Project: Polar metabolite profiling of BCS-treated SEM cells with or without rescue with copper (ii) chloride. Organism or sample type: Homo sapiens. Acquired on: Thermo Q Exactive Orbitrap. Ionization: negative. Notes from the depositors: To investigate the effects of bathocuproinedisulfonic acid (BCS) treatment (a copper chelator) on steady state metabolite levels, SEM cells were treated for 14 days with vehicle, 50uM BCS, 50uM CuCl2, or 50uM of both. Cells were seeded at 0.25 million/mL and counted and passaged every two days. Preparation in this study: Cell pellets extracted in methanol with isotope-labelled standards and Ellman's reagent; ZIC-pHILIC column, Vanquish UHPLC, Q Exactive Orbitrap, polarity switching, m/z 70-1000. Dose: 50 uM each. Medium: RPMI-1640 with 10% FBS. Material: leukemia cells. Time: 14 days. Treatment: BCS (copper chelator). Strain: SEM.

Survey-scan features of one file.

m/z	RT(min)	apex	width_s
444.973	8.78	1.3e5	74
395.064	8.78	1.1e5	3
342.123	8.78	9.9e4	6
422.144	8.80	1.6e6	9
170.009	8.81	2.1e5	28
187.098	8.81	1.8e5	43
139.023	8.81	1.7e5	50
207.051	8.81	1.6e5	10
284.268	8.81	1.4e5	161
253.057	8.81	1.3e5	9
177.092	8.81	1.2e5	40
431.104	8.81	1.2e5	13
439.091	8.81	1.2e5	7
229.959	8.81	1.1e5	4
435.081	8.81	1.1e5	18
256.096	8.83	1.1e6	10
255.992	8.83	5.8e5	9
87.045	8.83	5.8e5	567
223.046	8.83	3.7e5	13
193.014	8.83	2.9e5	13
422.041	8.83	2.7e5	8
138.002	8.83	1.9e5	62
261.150	8.83	1.8e5	9
152.035	8.83	1.7e5	9
187.061	8.83	1.4e5	42
249.171	8.83	1.1e5	71
99.045	8.83	1.1e5	15
190.041	8.83	1.0e5	6
197.022	8.86	9.0e5	12
196.025	8.86	8.5e5	12
306.052	8.86	8.2e5	16
92.047	8.86	5.3e5	12
351.094	8.86	4.1e5	10
242.080	8.86	3.1e5	9
238.978	8.86	2.8e5	12
226.049	8.86	2.6e5	9
163.062	8.86	2.3e5	12
410.102	8.86	1.8e5	54
397.080	8.86	1.7e5	12
373.100	8.86	1.7e5	8
337.095	8.86	1.6e5	9
179.056	8.86	1.5e5	16
259.977	8.86	1.3e5	24
123.902	8.86	1.2e5	40
365.995	8.86	1.0e5	36
411.096	8.87	5.4e5	10
380.089	8.87	2.8e5	9
229.083	8.87	2.4e5	12
292.072	8.87	1.4e5	9
381.085	8.88	1.3e6	6
88.040	8.88	1.2e6	13
439.149	8.88	1.1e6	9
419.064	8.88	9.7e5	13
295.885	8.88	6.9e5	37
71.014	8.88	4.8e5	51
335.061	8.88	4.2e5	15
212.002	8.88	4.1e5	15
153.019	8.88	4.0e5	33
418.068	8.88	2.7e5	11
308.051	8.88	2.6e5	19
561.971	8.88	1.9e5	12
333.083	8.88	1.6e5	12
183.030	8.88	1.6e5	7
132.868	8.88	1.6e5	7
229.047	8.88	1.5e5	9
263.021	8.88	1.4e5	4
180.990	8.88	1.3e5	45
293.068	8.88	1.3e5	6
330.980	8.88	1.1e5	9
84.009	8.88	1.0e5	7
106.996	8.88	9.8e4	6
425.094	8.90	1.7e6	9
365.054	8.90	1.2e6	12
325.059	8.90	8.6e5	18
467.085	8.90	3.3e5	20
364.057	8.90	3.0e5	12
295.046	8.90	1.1e5	9
433.080	8.90	1.2e6	9
95.980	8.90	4.9e5	532
381.111	8.90	4.6e5	9
312.037	8.90	4.4e5	12
432.084	8.90	3.9e5	9
345.067	8.90	3.8e5	13
197.046	8.90	2.0e5	10
219.071	8.90	2.0e5	7
250.145	8.90	1.3e5	6
135.045	8.90	1.3e5	25
192.988	8.90	1.2e5	7
180.030	8.90	1.1e5	9
415.106	8.90	1.1e5	21
451.073	8.92	3.7e5	10
241.036	8.93	3.4e5	12
353.090	8.93	2.9e5	12
136.040	8.93	2.6e5	18
81.046	8.93	2.3e5	260
365.002	8.93	1.3e5	21
151.025	8.93	1.3e5	28
338.017	8.93	1.3e5	19
169.051	8.93	1.3e5	13
173.082	8.93	1.2e5	46
155.035	8.93	1.2e5	7
352.095	8.93	1.0e5	13
666.124	8.93	1.0e5	12
112.986	8.93	1.0e5	13
119.035	8.95	5.5e5	24
343.067	8.95	4.1e5	13
423.078	8.95	2.8e5	12
136.033	8.95	1.7e5	31
393.068	8.95	1.6e5	9
213.186	8.95	1.3e5	43
279.053	8.95	1.2e5	21
377.054	8.95	1.1e5	12
74.991	8.95	1.1e5	36
389.053	8.95	1.1e5	17
281.030	8.95	1.1e5	13
127.076	8.95	1.0e5	39
379.069	8.95	9.7e4	18
141.092	8.95	9.6e4	19
664.120	8.97	1.3e6	12
416.101	8.97	4.3e5	22
331.555	8.97	1.9e5	12
271.004	8.98	1.4e6	12
76.970	8.98	6.1e5	166
261.062	8.98	4.8e5	13
96.977	8.98	3.2e5	402
395.083	8.98	2.9e5	12
125.007	8.98	2.2e5	10
221.057	8.98	2.0e5	11
213.041	8.98	1.9e5	27
179.035	8.98	1.3e5	10
241.012	8.98	1.2e5	9
227.068	8.98	1.2e5	7
466.089	8.98	1.1e5	16
313.041	8.98	9.9e4	13
249.022	9.00	7.5e5	10
290.055	9.00	1.7e5	11
521.033	9.00	1.5e5	9
217.035	9.00	1.4e6	13
321.081	9.00	8.7e5	16
165.048	9.00	2.6e5	7
519.979	9.00	2.2e5	15
205.160	9.00	1.9e5	424
123.009	9.00	1.9e5	43
137.036	9.00	1.5e5	16
394.992	9.00	1.5e5	9
286.978	9.00	1.4e5	12
164.000	9.00	1.3e5	9
384.060	9.00	1.2e5	7
265.047	9.00	1.2e5	4
299.880	9.00	1.2e5	30
125.005	9.00	1.1e5	12
241.145	9.00	1.0e5	142
446.095	9.00	9.9e4	9
215.020	9.03	4.4e5	62
499.051	9.03	2.9e5	7
343.043	9.03	2.5e5	10
79.957	9.03	2.2e5	12
242.176	9.03	1.7e5	133
397.025	9.03	1.4e5	12
335.095	9.03	1.4e5	19
151.051	9.03	1.1e5	9
177.019	9.03	1.1e5	9
150.002	9.03	1.0e5	9
168.043	9.05	8.8e5	15
141.019	9.05	1.9e5	34
143.035	9.05	1.5e5	46
171.041	9.05	1.4e5	7
218.039	9.05	1.3e5	16
92.022	9.05	1.1e5	42
475.003	9.07	1.5e5	11
171.066	9.08	2.3e5	67
329.073	9.08	2.1e5	10
181.992	9.08	2.1e5	77
471.070	9.08	1.7e5	7
327.057	9.08	1.6e5	10
456.087	9.10	2.7e5	16
292.059	9.10	4.5e5	7
309.083	9.10	1.7e5	16
72.993	9.10	1.3e5	40
288.040	9.10	1.3e5	6
354.992	9.10	1.2e5	15
126.020	9.10	1.1e5	15
465.068	9.10	1.1e5	15
334.046	9.10	1.0e5	9
308.033	9.10	9.7e4	7
305.032	9.12	3.1e5	13
346.992	9.13	9.0e5	25
187.025	9.13	7.1e5	10
335.042	9.13	4.4e5	10
369.004	9.13	3.3e5	10
345.084	9.13	2.5e5	12
124.988	9.13	1.7e5	18
314.965	9.13	1.6e5	21
333.092	9.13	1.5e5	8
424.970	9.13	1.4e5	23
109.041	9.13	1.4e5	13
217.083	9.13	1.3e5	13
253.036	9.13	1.2e5	12
220.147	9.13	1.1e5	16
165.020	9.15	1.4e6	16
